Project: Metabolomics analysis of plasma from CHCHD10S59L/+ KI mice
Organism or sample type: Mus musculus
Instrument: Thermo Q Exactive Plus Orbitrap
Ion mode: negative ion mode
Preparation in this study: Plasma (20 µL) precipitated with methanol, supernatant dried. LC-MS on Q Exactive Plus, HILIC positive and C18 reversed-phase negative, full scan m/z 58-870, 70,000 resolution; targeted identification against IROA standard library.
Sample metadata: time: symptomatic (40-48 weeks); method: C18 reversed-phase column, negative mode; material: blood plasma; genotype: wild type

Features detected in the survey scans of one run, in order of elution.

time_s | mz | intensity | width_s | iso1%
49 | 293.037 | 2.3e5 | 2 | -
49 | 371.092 | 2.1e5 | 3 | -
49 | 308.033 | 2.1e5 | 3 | -
49 | 99.044 | 2.1e5 | 3 | -
50 | 95.013 | 1.1e6 | 4 | -
50 | 184.915 | 6.6e5 | 6 | -
50 | 83.013 | 6.1e5 | 4 | -
50 | 177.040 | 5.7e5 | 4 | -
50 | 139.983 | 4.1e5 | 3 | -
50 | 354.152 | 3.9e5 | 3 | -
50 | 232.026 | 3.4e5 | 3 | -
50 | 182.056 | 2.9e5 | 2 | -
50 | 97.028 | 2.7e5 | 4 | -
50 | 387.166 | 2.5e5 | 2 | -
50 | 205.052 | 1.9e5 | 4 | -
50 | 162.076 | 1.8e5 | 3 | -
50 | 309.011 | 1.8e5 | 2 | -
50 | 164.038 | 8.7e5 | 3 | -
50 | 381.111 | 5.4e5 | 2 | -
50 | 386.063 | 5.0e5 | 3 | -
50 | 454.050 | 5.0e5 | 2 | -
50 | 307.085 | 3.9e5 | 4 | -
50 | 73.028 | 3.4e5 | 4 | -
50 | 102.055 | 2.8e5 | 4 | -
50 | 112.015 | 2.7e5 | 4 | -
50 | 282.011 | 2.5e5 | 3 | -
50 | 151.060 | 2.4e5 | 4 | -
50 | 465.920 | 2.3e5 | 4 | -
50 | 125.003 | 2.0e5 | 5 | -
50 | 122.024 | 1.9e5 | 6 | -
50 | 277.074 | 1.7e5 | 3 | -
50 | 344.102 | 9.6e5 | 3 | 10
50 | 159.077 | 7.9e5 | 3 | -
50 | 58.005 | 5.7e5 | 3 | -
50 | 359.120 | 4.4e5 | 4 | -
50 | 517.975 | 3.7e5 | 3 | -
50 | 241.023 | 3.6e5 | 4 | -
50 | 392.947 | 3.5e5 | 2 | -
50 | 502.001 | 3.3e5 | 4 | -
50 | 361.000 | 3.1e5 | 2 | -
